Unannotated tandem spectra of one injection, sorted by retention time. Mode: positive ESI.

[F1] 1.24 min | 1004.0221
peaks = [(86.096, 42), (277.121, 34), (533.108, 66), (574.841, 28), (772.264, 12), (775.804, 36), (829.973, 32), (869.844, 44), (871.557, 18), (896.809, 31), (928.439, 24), (943.983, 100), (944.983, 31), (1000.329, 30)]

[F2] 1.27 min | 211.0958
peaks = [(87.046, 33), (97.027, 28), (149.059, 100), (150.063, 34), (150.080, 32), (151.063, 23), (157.994, 22), (178.119, 22), (192.024, 29), (193.161, 25), (195.116, 21), (195.135, 23), (198.096, 28), (211.095, 66)]

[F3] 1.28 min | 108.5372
peaks = [(86.009, 37), (89.504, 30), (90.948, 65), (96.007, 53), (97.511, 56), (98.513, 100), (98.720, 14)]

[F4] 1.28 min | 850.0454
peaks = [(176.989, 35), (213.113, 28), (242.973, 27), (335.842, 25), (388.967, 27), (436.881, 32), (441.998, 24), (471.958, 25), (635.979, 24), (675.969, 46), (695.997, 34), (807.986, 100), (809.004, 37), (850.043, 36)]

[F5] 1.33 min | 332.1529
peaks = [(111.047, 31), (148.961, 20), (149.058, 100), (150.067, 21), (169.051, 15), (169.123, 17), (209.124, 20), (257.101, 22), (269.106, 9), (297.035, 11)]

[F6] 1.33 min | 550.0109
peaks = [(182.949, 40), (441.496, 35), (466.043, 36), (515.267, 11), (527.000, 100), (527.043, 12), (527.788, 10), (528.619, 10), (529.927, 12), (539.516, 31)]

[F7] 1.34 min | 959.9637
peaks = [(158.962, 31), (175.032, 30), (328.023, 50), (400.018, 30), (508.870, 36), (566.053, 47), (592.961, 35), (648.944, 30), (773.314, 43), (825.958, 30), (866.863, 39), (871.276, 30), (957.974, 51), (959.963, 100)]

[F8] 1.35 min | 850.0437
peaks = [(175.985, 26), (227.930, 20), (297.923, 21), (340.921, 25), (358.967, 27), (563.968, 24), (655.977, 21), (668.685, 34), (675.948, 21), (807.992, 100), (809.004, 22), (809.049, 24), (811.035, 25), (811.992, 20)]

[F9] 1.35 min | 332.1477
peaks = [(116.069, 29), (117.838, 47), (149.059, 100), (150.062, 91), (196.078, 41), (209.112, 49), (249.037, 42), (251.166, 51), (315.193, 39), (330.201, 34)]

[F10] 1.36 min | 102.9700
peaks = [(79.015, 75), (87.048, 88), (88.019, 19), (97.029, 100)]

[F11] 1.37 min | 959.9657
peaks = [(297.930, 36), (367.972, 48), (411.176, 45), (458.746, 28), (636.260, 31), (692.729, 35), (715.341, 39), (723.954, 57), (785.000, 43), (790.865, 38), (921.534, 30), (941.490, 40), (957.992, 31), (959.959, 100)]

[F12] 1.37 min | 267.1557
peaks = [(99.080, 33), (109.059, 32), (129.067, 36), (151.082, 27), (174.094, 35), (181.157, 25), (207.133, 28), (238.049, 30), (244.031, 32), (251.156, 24), (267.153, 100)]

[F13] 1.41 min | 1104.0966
peaks = [(181.087, 18), (182.082, 18), (183.100, 100), (184.100, 15), (373.092, 15), (465.005, 18), (688.998, 20), (749.382, 16), (765.748, 16), (847.765, 16), (889.359, 15), (899.597, 19), (944.018, 37), (1051.887, 13)]

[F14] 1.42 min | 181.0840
peaks = [(97.969, 42), (113.967, 38), (122.137, 46), (131.965, 34), (135.973, 35), (141.958, 88), (144.091, 34), (145.939, 32), (156.141, 47), (158.977, 33), (159.970, 100), (162.975, 41), (165.088, 38), (181.081, 63)]

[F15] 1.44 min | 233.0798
peaks = [(122.060, 32), (137.095, 35), (144.058, 36), (157.088, 31), (173.974, 26), (202.106, 34), (210.988, 31), (233.078, 100)]

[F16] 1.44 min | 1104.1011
peaks = [(114.971, 32), (181.083, 17), (183.098, 100), (184.102, 22), (224.096, 15), (392.826, 19), (457.210, 15), (477.203, 21), (682.813, 16), (847.695, 15), (943.969, 25), (1011.907, 16), (1016.009, 18), (1039.967, 15)]

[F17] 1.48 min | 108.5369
peaks = [(87.003, 51), (89.504, 50), (90.950, 42), (96.009, 82), (97.519, 54), (98.513, 100), (98.598, 26)]

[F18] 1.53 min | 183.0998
peaks = [(84.963, 14), (97.968, 15), (113.967, 21), (125.036, 12), (131.973, 26), (141.957, 40), (141.975, 20), (142.981, 13), (155.089, 13), (158.975, 24), (159.970, 100), (160.970, 16), (177.982, 27), (183.099, 45)]

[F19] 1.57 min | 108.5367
peaks = [(90.947, 18), (98.511, 100), (98.791, 18), (98.876, 15)]

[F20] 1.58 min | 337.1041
peaks = [(80.947, 20), (109.105, 42), (111.114, 19), (136.080, 33), (137.053, 14), (151.097, 35), (221.230, 39), (223.109, 20), (268.910, 27), (272.016, 21), (281.033, 19), (291.134, 33), (335.328, 22), (337.105, 100)]

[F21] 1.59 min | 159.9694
peaks = [(97.967, 100), (113.963, 29), (114.092, 76), (123.080, 40), (131.972, 45), (147.046, 53), (159.970, 91)]

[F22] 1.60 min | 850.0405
peaks = [(175.000, 32), (245.941, 30), (265.148, 35), (266.922, 32), (347.994, 32), (348.966, 37), (543.986, 30), (590.876, 34), (622.986, 39), (748.088, 38), (798.740, 34), (807.999, 100), (812.581, 34), (850.033, 51)]

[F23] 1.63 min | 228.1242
peaks = [(81.073, 43), (95.051, 33), (99.044, 38), (127.067, 35), (149.062, 100), (150.065, 70), (151.070, 38), (153.092, 30), (159.972, 36), (168.145, 34), (186.955, 36), (190.059, 37), (210.145, 30), (211.132, 38)]

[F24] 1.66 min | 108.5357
peaks = [(90.377, 25), (96.011, 21), (97.512, 51), (98.512, 100)]

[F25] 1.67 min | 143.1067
peaks = [(84.088, 39), (84.957, 68), (88.021, 45), (91.053, 29), (107.084, 37), (108.986, 33), (118.961, 27), (125.097, 46), (130.949, 34), (143.109, 100)]

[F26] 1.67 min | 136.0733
peaks = [(91.053, 100), (116.968, 51)]

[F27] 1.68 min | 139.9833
peaks = [(82.024, 23), (84.960, 23), (95.049, 21), (95.088, 29), (102.982, 30), (111.093, 20), (116.971, 32), (123.053, 30), (139.982, 100)]

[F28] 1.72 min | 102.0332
peaks = [(79.019, 50), (88.023, 60), (89.048, 14), (89.905, 30), (90.917, 14), (91.027, 50), (97.028, 100), (97.890, 30), (100.034, 42)]

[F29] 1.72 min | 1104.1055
peaks = [(181.083, 20), (183.100, 100), (184.094, 16), (225.112, 20), (361.881, 21), (386.051, 17), (625.017, 14), (642.100, 14), (665.020, 26), (840.453, 14), (855.917, 13), (980.772, 19), (1028.951, 15), (1062.352, 18)]

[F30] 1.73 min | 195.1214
peaks = [(99.084, 38), (100.993, 26), (133.087, 32), (136.073, 100), (169.084, 35), (170.977, 40), (189.041, 49), (195.119, 15)]

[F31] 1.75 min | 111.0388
peaks = [(90.524, 49), (95.801, 32), (95.982, 49), (98.510, 100), (99.019, 69), (99.534, 59), (108.537, 53)]

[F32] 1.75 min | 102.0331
peaks = [(75.191, 54), (88.023, 45), (90.526, 100), (97.029, 51), (97.529, 38), (99.530, 40)]

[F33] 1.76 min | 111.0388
peaks = [(79.017, 68), (88.025, 100), (96.011, 60), (97.025, 15), (99.014, 80), (105.014, 85)]

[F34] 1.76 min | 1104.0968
peaks = [(150.975, 15), (181.080, 30), (183.098, 100), (184.103, 32), (185.099, 18), (281.134, 11), (290.077, 14), (700.626, 12), (764.841, 18), (835.981, 10), (902.587, 11), (921.993, 10), (1008.110, 11), (1043.850, 11)]

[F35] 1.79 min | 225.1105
peaks = [(83.048, 57), (141.956, 39), (163.074, 33), (191.069, 28), (225.113, 100)]

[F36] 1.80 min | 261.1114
peaks = [(113.090, 33), (143.105, 37), (143.121, 67), (146.088, 5), (209.150, 46), (217.078, 100), (227.123, 52), (243.159, 25), (244.152, 34), (245.094, 53), (245.137, 29)]

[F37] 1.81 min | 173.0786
peaks = [(95.086, 11), (97.064, 55), (108.986, 48), (114.089, 100), (128.015, 56), (133.091, 28), (139.081, 56), (147.000, 38), (151.016, 47), (151.939, 49), (155.104, 18), (160.077, 50), (167.133, 38), (173.080, 39)]

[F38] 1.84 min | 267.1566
peaks = [(83.084, 32), (90.974, 29), (111.042, 27), (149.097, 37), (223.873, 18), (225.109, 27), (232.906, 43), (249.125, 39), (263.064, 22), (264.960, 31), (267.153, 100)]

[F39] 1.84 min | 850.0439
peaks = [(227.924, 29), (229.912, 27), (267.042, 24), (327.055, 34), (348.974, 33), (467.069, 26), (470.836, 23), (561.979, 25), (563.981, 32), (655.976, 27), (730.355, 28), (808.003, 100), (809.005, 32), (847.933, 37)]

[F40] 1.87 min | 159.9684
peaks = [(84.960, 49), (97.066, 50), (97.082, 14), (97.969, 77), (100.008, 50), (113.054, 51), (113.967, 38), (116.960, 36), (123.083, 45), (131.975, 57), (141.089, 56), (141.958, 52), (142.091, 38), (159.968, 100)]

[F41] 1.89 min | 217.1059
peaks = [(97.066, 71), (110.033, 56), (129.126, 37), (136.087, 43), (165.132, 41), (181.088, 50), (183.098, 100), (198.970, 50), (201.107, 43), (203.031, 39), (207.136, 58), (212.956, 45)]

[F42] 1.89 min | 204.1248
peaks = [(101.059, 37), (130.068, 47), (141.095, 100), (144.003, 36), (147.041, 38), (151.114, 38), (161.168, 43), (169.084, 27), (178.986, 33), (187.111, 45)]

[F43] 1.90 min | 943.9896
peaks = [(267.123, 13), (344.133, 13), (348.989, 14), (355.166, 14), (454.074, 13), (470.047, 13), (543.972, 10), (601.979, 11), (758.027, 11), (834.165, 11), (840.447, 11), (866.868, 13), (922.029, 10), (943.994, 100)]

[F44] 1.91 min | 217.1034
peaks = [(99.044, 42), (125.099, 59), (144.084, 36), (153.097, 47), (156.113, 36), (171.135, 29), (172.109, 42), (183.103, 100), (187.075, 34), (198.995, 30), (201.112, 41), (203.073, 39), (217.104, 94)]

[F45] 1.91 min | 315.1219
peaks = [(105.034, 21), (106.039, 24), (116.071, 26), (149.058, 100), (149.168, 30), (150.067, 28), (169.125, 22), (176.096, 30), (204.032, 42), (225.046, 27), (236.066, 31), (268.750, 10), (275.080, 28)]

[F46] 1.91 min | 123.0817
peaks = [(79.017, 12), (88.025, 85), (97.025, 36), (100.028, 24), (100.939, 19), (102.034, 40), (105.932, 12), (111.038, 100), (116.015, 17), (123.083, 56)]

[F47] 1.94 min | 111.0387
peaks = [(88.024, 56), (90.529, 36), (98.512, 100), (99.014, 53), (100.729, 14), (103.550, 27)]

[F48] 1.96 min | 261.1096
peaks = [(130.992, 55), (151.107, 40), (173.953, 31), (184.105, 36), (207.070, 32), (208.047, 47), (208.141, 42), (261.111, 100)]

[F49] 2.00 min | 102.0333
peaks = [(85.031, 100), (86.026, 20), (88.027, 81), (88.043, 20), (97.029, 99)]

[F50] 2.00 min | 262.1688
peaks = [(93.071, 81), (123.039, 68), (138.138, 87), (170.058, 81), (176.041, 100), (181.052, 83), (191.130, 56), (203.054, 83), (209.149, 94), (220.052, 81), (221.070, 61), (223.088, 72), (225.864, 69), (228.047, 78)]

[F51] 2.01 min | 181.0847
peaks = [(108.090, 47), (123.077, 41), (123.092, 57), (135.078, 32), (141.954, 28), (144.067, 39), (156.984, 49), (157.974, 36), (159.969, 100), (163.079, 34), (164.073, 52), (177.977, 53)]

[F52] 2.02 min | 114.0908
peaks = [(87.045, 20), (95.086, 17), (96.081, 7), (97.069, 24), (114.091, 100)]

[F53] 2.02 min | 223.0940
peaks = [(82.026, 34), (101.988, 42), (117.091, 48), (127.932, 4), (135.085, 28), (140.961, 26), (150.806, 49), (159.967, 65), (187.095, 29), (190.948, 44), (207.153, 40), (223.097, 100)]

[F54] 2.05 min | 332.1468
peaks = [(95.082, 35), (114.103, 45), (149.060, 100), (150.063, 40), (151.067, 38), (158.054, 40), (163.074, 40), (231.026, 28), (237.118, 29), (268.063, 31), (281.100, 40), (313.099, 36), (315.118, 33), (315.295, 46)]

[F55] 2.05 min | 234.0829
peaks = [(97.099, 55), (162.101, 35), (171.101, 29), (173.078, 82), (181.085, 79), (194.985, 85), (209.055, 100), (217.108, 73), (219.201, 29), (234.079, 79)]

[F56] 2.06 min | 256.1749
peaks = [(97.060, 45), (124.060, 62), (145.105, 53), (163.073, 82), (164.086, 61), (173.154, 46), (181.091, 62), (182.103, 64), (183.108, 42), (185.009, 43), (211.098, 65), (229.069, 46), (235.053, 81), (239.143, 100)]

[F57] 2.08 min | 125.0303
peaks = [(89.140, 100), (109.535, 40), (113.483, 45)]

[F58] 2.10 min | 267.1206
peaks = [(99.046, 38), (137.098, 40), (139.114, 34), (160.049, 45), (169.089, 40), (171.099, 51), (174.099, 34), (184.963, 31), (188.077, 31), (207.105, 32), (210.125, 54), (241.021, 38), (251.090, 42), (267.121, 100)]

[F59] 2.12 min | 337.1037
peaks = [(101.059, 55), (158.114, 41), (177.116, 42), (221.029, 41), (234.076, 44), (234.124, 33), (264.964, 40), (283.160, 39), (297.025, 50), (298.283, 37), (305.176, 23), (322.144, 42), (334.823, 19), (337.105, 100)]

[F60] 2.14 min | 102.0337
peaks = [(79.015, 44), (82.021, 47), (84.960, 34), (88.024, 100), (88.088, 6), (92.008, 6), (97.031, 61), (100.032, 43), (102.034, 46)]

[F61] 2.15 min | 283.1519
peaks = [(109.103, 38), (120.041, 24), (125.099, 23), (139.067, 24), (140.046, 31), (215.117, 25), (223.094, 23), (225.040, 23), (241.219, 25), (257.915, 30), (258.186, 30), (265.138, 28), (281.140, 24), (283.152, 100)]

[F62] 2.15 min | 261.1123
peaks = [(109.061, 81), (130.047, 51), (137.056, 66), (141.086, 74), (146.040, 61), (166.030, 100), (196.100, 76), (199.096, 63), (217.084, 47), (219.000, 85), (229.000, 97), (243.168, 53), (248.981, 70), (255.999, 61)]

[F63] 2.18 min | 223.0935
peaks = [(97.062, 16), (97.965, 12), (110.973, 17), (127.079, 17), (141.956, 12), (147.087, 19), (162.068, 18), (165.091, 15), (182.960, 15), (197.132, 16), (199.952, 12), (200.969, 14), (205.093, 19), (223.093, 100)]

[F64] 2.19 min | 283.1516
peaks = [(107.081, 19), (179.969, 16), (205.124, 22), (213.037, 16), (252.115, 13), (253.053, 18), (265.099, 22), (265.129, 18), (267.159, 24), (270.019, 17), (274.065, 23), (281.134, 20), (283.149, 100)]

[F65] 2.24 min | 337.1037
peaks = [(101.057, 24), (119.074, 45), (125.099, 27), (133.087, 26), (137.062, 27), (139.053, 37), (156.073, 17), (285.158, 22), (295.031, 15), (295.082, 22), (310.026, 16), (311.161, 22), (317.186, 13), (337.104, 100)]

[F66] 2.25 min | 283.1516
peaks = [(109.024, 60), (125.061, 46), (137.058, 57), (149.022, 45), (163.084, 49), (175.111, 43), (185.117, 74), (243.131, 46), (246.091, 50), (248.905, 49), (249.150, 48), (264.020, 43), (265.135, 67), (283.148, 100)]

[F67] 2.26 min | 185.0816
peaks = [(101.966, 35), (123.044, 40), (123.080, 40), (125.059, 42), (125.987, 35), (127.036, 39), (139.072, 37), (152.044, 42), (154.063, 42), (156.110, 39), (160.971, 37), (169.089, 42), (181.120, 40), (185.079, 100)]

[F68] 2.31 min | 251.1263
peaks = [(101.059, 7), (125.092, 24), (129.088, 23), (157.031, 31), (160.055, 22), (171.099, 25), (176.078, 31), (193.155, 31), (215.129, 27), (217.098, 22), (235.120, 25), (235.172, 27), (251.127, 100)]

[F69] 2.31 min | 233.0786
peaks = [(101.065, 19), (111.044, 22), (113.965, 28), (139.109, 22), (157.083, 21), (181.128, 23), (183.068, 31), (188.132, 21), (200.068, 23), (201.081, 21), (210.991, 28), (215.132, 20), (217.112, 52), (233.080, 100)]

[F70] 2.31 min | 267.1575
peaks = [(85.064, 91), (113.992, 97), (131.049, 68), (147.063, 72), (158.166, 65), (195.044, 85), (207.131, 75), (220.102, 74), (223.121, 86), (231.123, 100), (238.924, 85), (249.114, 100), (250.115, 100), (267.157, 69)]

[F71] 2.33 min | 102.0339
peaks = [(79.624, 7), (79.974, 22), (88.023, 100), (90.525, 25), (97.030, 67), (99.532, 70)]

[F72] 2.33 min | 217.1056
peaks = [(95.080, 43), (99.080, 37), (111.042, 41), (113.961, 28), (135.948, 52), (163.110, 46), (173.075, 36), (181.087, 100), (183.101, 48), (191.108, 37), (199.104, 56), (199.152, 38), (204.052, 39), (217.108, 52)]

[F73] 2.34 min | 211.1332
peaks = [(97.995, 37), (99.044, 36), (120.087, 37), (129.088, 37), (149.061, 100), (163.072, 36), (167.069, 42), (169.118, 42), (171.049, 42), (180.073, 36), (188.072, 39), (195.105, 54), (195.128, 41), (211.136, 93)]

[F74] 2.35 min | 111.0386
peaks = [(87.004, 100), (96.009, 40), (105.014, 59)]

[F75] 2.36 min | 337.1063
peaks = [(123.048, 50), (123.121, 44), (130.049, 63), (187.073, 46), (203.062, 44), (217.028, 45), (217.116, 38), (238.019, 31), (259.005, 41), (263.180, 48), (278.089, 47), (279.121, 52), (335.183, 33), (337.110, 100)]

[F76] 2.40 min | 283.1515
peaks = [(109.074, 52), (125.065, 38), (149.131, 39), (165.091, 53), (184.094, 42), (189.006, 51), (193.191, 44), (199.093, 44), (219.080, 39), (225.091, 39), (236.145, 55), (267.074, 41), (267.158, 39), (283.153, 100)]

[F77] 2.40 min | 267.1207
peaks = [(95.084, 50), (101.061, 44), (111.076, 37), (151.077, 37), (168.103, 43), (169.071, 38), (177.095, 53), (206.122, 43), (207.139, 37), (231.056, 39), (231.092, 44), (233.125, 39), (249.107, 52), (267.118, 100)]

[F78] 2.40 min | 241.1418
peaks = [(83.052, 36), (93.071, 38), (132.116, 23), (143.112, 35), (177.976, 29), (189.131, 23), (191.083, 24), (195.069, 27), (207.108, 28), (207.135, 26), (221.068, 34), (223.137, 28), (230.063, 28), (241.141, 100)]

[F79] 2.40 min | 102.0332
peaks = [(79.022, 50), (85.079, 67), (88.021, 56), (88.036, 17), (88.055, 15), (91.025, 60), (97.031, 100)]

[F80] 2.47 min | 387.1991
peaks = [(121.102, 48), (123.079, 51), (189.125, 85), (207.135, 86), (208.142, 100), (209.141, 58), (239.989, 45), (296.984, 50), (343.964, 48), (353.145, 50), (367.099, 46), (368.270, 47), (385.013, 45), (385.223, 64)]

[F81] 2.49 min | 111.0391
peaks = [(87.004, 100), (88.023, 43), (99.017, 50), (111.042, 38)]

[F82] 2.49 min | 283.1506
peaks = [(127.079, 100), (177.092, 54), (179.862, 57), (199.064, 52), (203.153, 66), (205.121, 55), (219.142, 59), (225.112, 81), (237.074, 69), (250.162, 64), (265.138, 71), (266.148, 55), (267.158, 56), (283.153, 94)]

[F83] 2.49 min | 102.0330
peaks = [(88.022, 100), (97.026, 40)]

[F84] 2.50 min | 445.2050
peaks = [(86.098, 27), (97.099, 28), (193.085, 40), (217.121, 28), (218.136, 33), (229.117, 36), (247.135, 31), (249.119, 33), (261.114, 32), (265.147, 100), (266.152, 36), (267.058, 29), (305.082, 28), (425.151, 34)]

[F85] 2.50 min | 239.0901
peaks = [(85.029, 42), (113.094, 30), (125.061, 34), (133.100, 40), (135.045, 26), (153.088, 24), (155.020, 30), (163.075, 69), (169.035, 38), (183.989, 30), (193.042, 34), (195.074, 27), (231.144, 32), (239.091, 100)]

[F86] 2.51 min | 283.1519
peaks = [(125.094, 17), (135.085, 17), (175.113, 23), (182.049, 20), (189.096, 24), (191.927, 25), (195.072, 25), (199.994, 21), (202.123, 24), (219.077, 18), (224.894, 19), (265.146, 20), (281.135, 18), (283.149, 100)]

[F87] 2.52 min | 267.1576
peaks = [(125.059, 57), (160.999, 60), (175.074, 60), (187.081, 55), (188.050, 62), (205.127, 55), (217.928, 50), (225.062, 55), (232.097, 60), (233.118, 48), (237.029, 50), (249.114, 83), (251.147, 52), (267.159, 100)]

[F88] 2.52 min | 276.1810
peaks = [(113.064, 82), (115.060, 73), (151.077, 75), (153.090, 70), (165.101, 76), (167.110, 75), (187.113, 83), (195.102, 77), (208.064, 74), (230.177, 74), (241.141, 100), (244.117, 75), (257.235, 76), (259.088, 75)]

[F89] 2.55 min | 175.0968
peaks = [(111.078, 73), (117.110, 65), (121.102, 55), (125.007, 50), (128.952, 53), (128.984, 61), (129.090, 66), (138.999, 67), (139.077, 55), (141.093, 88), (144.966, 74), (157.016, 61), (157.085, 100), (175.100, 72)]

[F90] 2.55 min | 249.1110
peaks = [(111.080, 37), (125.092, 45), (161.070, 52), (167.105, 53), (167.138, 44), (173.096, 41), (174.982, 28), (192.018, 43), (203.144, 50), (208.101, 50), (209.032, 41), (213.063, 50), (231.118, 100), (249.114, 43)]

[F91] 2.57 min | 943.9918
peaks = [(191.075, 31), (235.132, 29), (250.121, 34), (271.092, 32), (299.012, 30), (353.131, 30), (384.023, 36), (468.187, 57), (483.193, 36), (501.159, 28), (525.106, 31), (651.108, 29), (701.721, 39), (943.994, 100)]

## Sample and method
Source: Homo sapiens
Acquired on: maXis
Run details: extract: ethanol-water (1:1); method: C18 reverse phase, ESI positive, maXis; material: skin swab; clinical group: healthy
Data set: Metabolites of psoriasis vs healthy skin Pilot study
